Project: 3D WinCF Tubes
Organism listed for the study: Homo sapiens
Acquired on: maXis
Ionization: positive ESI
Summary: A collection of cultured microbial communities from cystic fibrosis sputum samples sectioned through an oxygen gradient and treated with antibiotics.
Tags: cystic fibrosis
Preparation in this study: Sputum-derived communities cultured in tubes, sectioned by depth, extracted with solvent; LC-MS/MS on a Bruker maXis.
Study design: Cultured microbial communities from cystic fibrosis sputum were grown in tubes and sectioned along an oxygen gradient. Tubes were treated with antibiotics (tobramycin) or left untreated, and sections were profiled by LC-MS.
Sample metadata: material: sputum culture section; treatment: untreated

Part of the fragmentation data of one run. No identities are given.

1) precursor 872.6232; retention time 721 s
872.6219:100
323.1119:69
870.6102:31
305.1006:28
397.1847:25
379.1707:22
324.1158:18
380.1736:18
277.1076:13
815.5904:12
365.1241:12
509.3097:11
259.0966:11
703.4287:10
231.1074:8
325.1266:8
420.2634:8
311.2061:8
104.0059:8
279.1266:8
436.2325:7
278.1169:7
336.1718:7
591.3422:7
453.2471:6
179.0637:6
256.9128:6
682.4802:6

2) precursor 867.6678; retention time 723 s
323.1127:100
362.1589:90
380.1698:42
379.1746:38
437.2382:32
864.5932:31
509.3126:27
305.1020:25
290.1730:24
436.2288:22
397.1857:21
436.2885:19
548.3682:17
324.1116:17
805.5666:16
363.1626:16
381.1777:15
277.1071:15
200.1149:15
144.1141:14
298.2049:14
101.0529:14
306.1083:14
492.3063:13
226.9527:12
421.1625:12
177.0900:12
233.1159:12

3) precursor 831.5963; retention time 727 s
831.5917:100
285.0926:22
290.1482:18
107.9616:15
166.1022:14
267.0842:14
379.2172:14
475.3762:14
762.5161:14
567.4473:13
761.4680:13
235.0990:13
414.0428:13
307.1581:12
318.6701:12
716.5035:12
307.0814:12
352.1405:12
553.2090:12
234.0821:12
441.2483:12
738.8039:12
829.5837:12
184.0709:11
698.4144:11
770.5560:11
279.9526:11
381.1590:11

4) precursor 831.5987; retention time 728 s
831.5887:100
829.5789:21
267.0810:20
382.1627:20
285.0951:16
308.0823:15
420.8705:13
176.0610:13
419.2978:13
269.1597:12
378.0185:12
388.1731:12
397.2331:12
133.0794:12
392.2175:12
302.0101:11
717.4410:11
761.4852:11
549.4662:11
70.8791:11
698.9688:11
184.0738:11
718.4530:11
268.1236:10
404.2007:10
479.6553:10
576.4852:10
688.6540:10

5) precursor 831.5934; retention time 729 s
831.6046:100
184.0717:34
383.1844:22
459.0418:16
227.1307:15
240.1001:15
141.0899:15
828.4125:15
311.1010:14
391.1753:14
391.2933:14
776.5506:14
314.9416:13
691.5842:13
829.5835:13
179.0238:13
478.0985:13
775.6542:13
812.6005:13
279.0858:13
249.0719:13
453.3187:13
420.9728:12
481.3377:12
521.3701:12
216.9243:12
307.0646:12
352.1349:12

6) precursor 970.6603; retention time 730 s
970.6566:100
475.2578:19
400.1787:13
708.5828:13
668.9285:13
323.1027:13
131.0714:13
479.2206:13
512.3093:12
561.1021:12
125.0807:12
265.1667:12
264.8528:11
145.0632:11
471.3291:11
612.3008:11
967.6886:11
225.0400:11
758.0232:11
418.1877:10
563.8082:10
566.3598:10
281.1852:10
380.1631:10
581.5272:10
968.8206:10
431.9577:10
664.5093:10

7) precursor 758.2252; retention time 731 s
299.0606:100
359.0280:60
300.0620:50
355.0717:50
415.0388:48
504.1120:41
429.0923:40
239.0963:37
689.4974:36
503.1074:34
281.0493:33
356.0678:31
240.0928:29
225.0399:29
149.0401:26
430.0905:25
360.0268:23
417.0404:23
295.1066:22
357.0683:22
341.0174:21
282.0478:20
756.5395:19
344.9766:18
301.0662:17
221.0816:17
241.0888:15
195.0085:15

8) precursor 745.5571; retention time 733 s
745.5580:100
633.4307:25
742.5290:19
743.5671:17
682.5096:12
184.0049:11
634.4359:11
521.3224:10
689.4919:10
162.0486:10
241.0679:9
603.5269:9
135.1096:9
606.5877:9
265.1534:9
307.2800:9
257.0612:9
427.2149:9
585.9976:9
743.7779:9
167.0284:9
237.1396:9
195.0600:8
463.2157:8
605.5394:8
258.0608:8
319.1743:8
538.6258:8

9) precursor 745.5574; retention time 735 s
745.5596:100
184.0720:19
221.0450:14
633.4263:14
742.5214:13
239.0503:11
284.1425:9
216.9337:8
542.3271:8
331.0915:8
540.9901:8
709.3770:8
742.3144:8
148.0155:7
615.5008:7
197.0863:7
204.9521:7
265.0820:7
318.0209:7
606.5461:7
380.2203:7
540.0381:7
700.9874:7
717.6477:7
162.9963:6
241.0547:6
405.1798:6
617.0009:6

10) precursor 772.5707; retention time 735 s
772.5728:100
391.2812:61
392.2865:21
263.0920:17
425.2670:16
325.2292:15
660.4473:14
137.0877:14
207.1293:13
254.1446:12
191.0220:12
481.3383:11
265.0645:11
136.1166:11
424.2706:11
509.3923:11
214.1542:10
257.0685:10
645.5370:10
284.1509:10
437.2403:10
527.4276:10
617.3762:10
88.9376:9
110.0662:9
294.1381:9
398.2728:9
283.2650:9

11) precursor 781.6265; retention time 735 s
279.0852:100
297.0951:72
353.1585:59
336.1453:50
207.0985:29
235.0966:20
298.1021:18
244.1292:16
392.2027:15
246.1428:13
337.1439:13
261.0742:12
290.1431:12
391.2177:12
251.0894:12
318.1317:11
779.5472:10
105.0687:10
247.1675:8
280.0900:8
316.1161:8
272.1287:8
245.1318:8
465.2966:7
409.2250:7
778.5302:7
308.1532:7
354.1628:7

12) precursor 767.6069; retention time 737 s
278.1363:100
322.1274:87
297.0964:45
280.1483:31
182.0788:29
424.2653:28
350.1953:25
396.1972:24
481.2704:24
378.1926:24
555.4003:24
437.2097:23
101.0653:22
765.5383:22
294.1359:21
335.2199:21
279.0869:21
442.2737:20
179.1426:20
326.1075:20
610.4650:20
97.0758:19
235.0224:19
271.1682:19
280.0851:19
391.3074:19
312.1525:18
425.2645:18

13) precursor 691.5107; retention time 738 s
691.5101:100
689.4949:29
579.3860:8
577.3656:5
578.3695:4
580.3910:4
467.2586:3
241.0707:2
171.0547:2
379.8320:2
579.4299:2
635.4509:2
195.0623:1
412.9908:1
688.6602:1
117.0861:1
222.8837:1
217.0756:1
224.0604:1
467.3435:1
213.0700:1
155.0723:1
197.0803:1
299.1417:1
409.1620:1
533.3776:1
668.9513:1
348.3536:1

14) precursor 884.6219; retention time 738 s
884.6212:100
374.1528:31
353.1594:26
279.0851:23
449.2291:19
386.2082:16
47.9061:15
263.0892:15
509.8669:15
216.9440:14
383.1555:14
166.0916:14
217.1019:14
432.2368:14
657.5150:14
722.8209:14
411.9573:13
881.6036:13
121.8575:13
465.2822:13
223.0944:13
488.0357:12
605.5633:12
336.1522:12
122.0902:12
293.1655:12
381.1441:12
682.7281:12

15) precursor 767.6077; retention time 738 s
322.1281:100
297.0959:58
278.1387:57
235.0946:54
279.0830:46
396.2010:35
304.1163:33
424.2697:31
336.1600:31
353.1578:29
341.1461:26
350.1988:22
509.3301:21
354.1524:20
120.9660:20
294.1391:19
250.1426:19
280.0876:19
246.0588:18
279.1396:17
595.4255:17
378.1856:17
163.0544:17
233.0244:17
607.5068:17
166.0786:16
281.0904:16
203.0664:16

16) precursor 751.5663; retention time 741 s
751.5660:100
747.5574:26
749.4985:25
246.1242:22
711.3789:22
135.1138:17
201.0460:17
337.2755:16
264.2664:15
371.9736:15
577.5191:15
748.6227:15
184.0710:14
709.3778:14
133.0995:14
167.0639:14
748.5606:14
463.2229:14
563.4704:14
226.9455:13
86.8999:13
467.2360:13
271.0732:12
525.9255:12
182.8923:12
611.0541:12
325.2104:12
709.4957:12

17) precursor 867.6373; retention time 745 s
101.0666:100
323.1151:25
279.0826:22
867.6483:20
380.1721:18
207.9948:16
261.1296:16
333.1683:15
401.1458:15
341.1397:15
360.1441:14
521.3976:14
410.2705:14
522.3830:14
363.1569:14
435.2735:14
397.2377:13
207.1327:13
601.5617:13
311.0767:13
336.1465:13
631.1302:12
847.7250:12
397.2060:12
454.2675:12
602.9716:12
175.1275:12
240.1926:12

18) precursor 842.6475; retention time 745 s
297.0970:100
842.6519:53
298.0989:47
279.0822:36
840.6380:28
410.2222:22
651.4753:22
581.3711:21
521.3444:21
761.6041:20
162.0920:16
722.5411:16
839.6038:16
235.0905:16
468.9889:15
97.0742:15
674.9163:15
677.4956:15
316.7186:14
579.4297:14
838.6512:14
131.1215:13
241.0745:13
582.9952:13
337.1459:13
715.5850:13
763.6219:13
822.6558:13

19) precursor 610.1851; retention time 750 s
355.0698:100
285.0109:75
356.0654:65
281.0498:46
299.0584:45
167.0537:26
357.0677:26
418.9926:20
239.0943:19
300.0595:18
415.0319:17
149.0409:16
266.9978:15
241.0883:15
359.0300:14
147.0612:14
225.0441:13
287.0215:12
419.9945:12
489.0586:12
371.1054:12
223.0838:11
95.0780:11
223.0328:10
218.0233:10
607.4990:10
259.0550:10
72.0184:10

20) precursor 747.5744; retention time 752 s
747.5734:100
745.5554:21
635.4441:17
613.4824:15
169.0525:10
633.4644:9
184.0747:8
185.0826:7
636.4688:7
195.0018:7
441.3700:7
175.0957:7
377.2113:7
635.5067:7
162.9941:6
358.9714:6
149.1279:6
241.1545:6
324.3055:6
633.4250:6
729.5785:6
369.3574:6
477.1855:6
265.2540:5
322.1754:5
407.0433:5
691.5106:5
101.0650:5

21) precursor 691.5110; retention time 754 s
689.4948:100
691.5091:92
578.3858:42
560.4966:25
579.3859:24
580.4010:23
345.2260:17
225.2167:16
549.3532:16
243.2018:15
195.0986:15
688.5463:15
577.3719:15
109.0984:14
314.2072:14
549.4937:13
127.1453:13
152.0009:13
233.0186:13
417.0368:13
562.6317:13
263.1725:13
489.2666:13
634.5283:13
689.6118:12
689.9520:12
114.1281:12
669.7544:12

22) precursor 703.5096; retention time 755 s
184.0682:100
703.5084:94
639.4976:38
592.3881:15
591.3830:11
326.2009:11
185.0700:10
353.2671:9
461.4698:9
124.9958:8
97.0970:8
325.1995:8
162.0502:8
700.6060:8
77.9157:7
305.1423:7
170.0295:7
578.4542:7
168.0361:7
226.9482:7
304.1502:7
104.0052:7
264.2721:7
309.2922:7
235.0595:7
182.0487:6
59.0356:6
498.7191:6

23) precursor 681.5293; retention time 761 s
253.0676:100
235.0571:60
181.0468:28
613.5016:28
153.0446:27
613.4708:25
207.0643:25
236.0603:23
614.4864:21
309.1752:20
272.0961:19
163.0671:17
313.1410:17
210.0809:16
135.0403:16
613.4858:15
531.4852:14
191.0653:14
322.8749:14
407.2194:14
185.9841:14
679.5018:14
167.9753:14
416.1085:14
417.9067:14
266.2389:13
594.5362:13
379.0393:13

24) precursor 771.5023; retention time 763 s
703.5062:100
704.5132:45
705.5185:34
555.4092:22
194.9971:20
209.0820:19
164.0130:17
705.6577:17
181.0478:16
412.8500:16
176.0620:16
238.0646:16
347.9906:15
300.9671:15
285.9174:15
216.9178:14
132.1017:14
442.2664:14
226.9473:14
351.2019:14
302.0267:14
321.1836:14
407.2389:14
376.9441:13
480.3238:13
235.0958:13
317.9853:12
337.2052:12

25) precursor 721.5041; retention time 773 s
685.4316:100
718.5520:25
666.4803:22
719.4582:19
719.5601:17
495.2649:17
717.5515:17
658.5193:15
186.1353:15
542.4816:15
685.5081:15
719.4927:14
127.1451:12
663.3384:12
184.0669:12
320.8732:12
147.0108:11
686.4227:11
546.5001:11
607.3875:11
447.3477:11
598.6321:11
649.4556:11
253.0622:11
148.0297:10
194.0779:10
517.5258:10
386.2042:10

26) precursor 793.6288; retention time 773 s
607.3889:100
663.4536:84
181.0452:68
348.1421:67
551.3245:50
130.0922:36
258.1483:28
132.0960:26
664.4473:23
256.1306:20
302.1645:19
552.3290:18
649.0605:18
312.0645:17
367.1762:17
286.1402:17
101.0686:16
128.1176:15
654.2567:14
725.5528:14
125.0769:14
133.0720:14
542.5024:14
790.5552:14
302.1296:13
304.1628:13
726.5507:13
444.3424:13

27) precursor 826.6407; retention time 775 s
166.0956:100
165.1100:67
307.0796:31
325.0914:19
124.0819:13
167.0958:13
163.0951:10
164.1157:10
167.1241:9
162.1017:9
168.1084:9
686.4414:9
164.0796:8
308.0811:8
148.0773:7
235.0964:7
279.0829:7
302.3144:6
327.2513:6
163.0601:5
205.1319:5
163.1293:5
164.0262:5
383.9357:5
639.4970:5
232.1310:5
297.1179:5
326.0955:5

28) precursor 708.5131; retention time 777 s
663.4538:100
551.3286:94
607.3929:94
608.3939:52
495.2646:51
552.3368:39
664.4600:29
496.2739:21
705.5301:16
551.4066:15
439.2066:14
665.4589:12
609.4013:12
704.5281:10
553.3303:9
566.5301:7
543.6898:7
176.0652:7
308.3408:7
419.2371:7
350.1643:7
583.6862:6
185.0702:6
346.0660:6
497.2754:6
173.0344:6
654.4885:6
547.4324:6

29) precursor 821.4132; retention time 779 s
685.4396:100
686.4385:43
156.1411:24
687.4467:19
158.1668:16
155.1139:15
156.1171:14
159.1696:13
111.0804:12
297.1115:12
643.5307:12
295.1274:11
157.1313:11
159.0730:11
75.9495:11
279.0894:11
608.9809:11
139.0925:10
155.0798:10
156.0749:10
783.0078:10
161.0679:10
99.0724:10
164.1026:10
684.5874:9
159.1269:9
160.0813:9
141.0925:9

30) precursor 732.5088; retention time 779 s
687.4413:100
688.4462:90
184.0695:48
607.3994:24
551.3300:21
617.5143:20
448.9662:20
686.4402:19
607.9807:18
552.3384:17
348.1181:17
663.4525:17
158.9615:16
495.2694:16
608.3978:15
393.4160:15
617.5611:15
154.0870:14
687.5789:14
687.6230:14
179.7855:14
671.6260:13
730.7077:13
145.8569:13
186.0713:13
220.0627:13
383.2821:13
611.5601:13

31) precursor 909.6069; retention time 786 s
247.1620:100
218.9165:38
233.0183:22
905.6318:20
124.0837:17
226.9505:16
351.1268:15
250.8905:15
252.7548:14
429.0934:14
243.1147:14
147.0638:13
355.0526:12
316.8515:12
244.1386:12
251.0763:12
378.8331:12
289.1055:12
303.8947:12
356.0646:12
732.5262:12
90.9697:11
145.9305:11
344.8663:11
246.1845:11
349.2483:11
597.9903:11
708.4896:11

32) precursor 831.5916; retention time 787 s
166.0940:100
831.5922:58
184.0700:36
167.1119:22
165.1095:20
169.1057:15
226.9516:13
168.1146:13
167.0938:13
687.6486:13
356.0680:12
466.1894:12
124.0822:12
531.9798:12
235.0594:11
171.0914:11
173.1021:11
206.8948:11
476.9507:11
166.0535:11
168.1375:11
185.0742:11
649.6345:11
125.0760:11
688.6238:11
115.0667:10
486.8255:10
501.2286:10

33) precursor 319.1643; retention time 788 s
319.1656:100
238.1154:34
213.1090:28
278.1348:28
301.1467:23
249.1184:18
106.0491:18
171.0941:17
225.7572:17
222.0925:17
236.1120:17
280.1289:17
199.1148:16
107.0530:16
263.2888:15
214.1077:15
233.1068:15
251.1304:15
237.1088:14
168.0293:13
118.0434:12
135.0010:12
176.1176:12
263.1082:10
279.1383:9
301.1226:9
216.1369:9
259.1187:8

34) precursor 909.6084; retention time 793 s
247.1645:100
124.0826:37
226.9479:15
248.1674:13
339.2908:10
566.8894:8
781.5971:8
839.6547:8
837.6667:8
556.9037:7
362.9290:6
344.8643:6
669.6107:6
175.8011:6
905.6172:6
447.9079:6
317.0538:6
420.8739:6
294.9454:6
768.4443:6
720.2912:6
853.7521:6
332.0941:6
162.0530:6
234.0242:6
702.7145:6
277.8279:6
770.5975:6
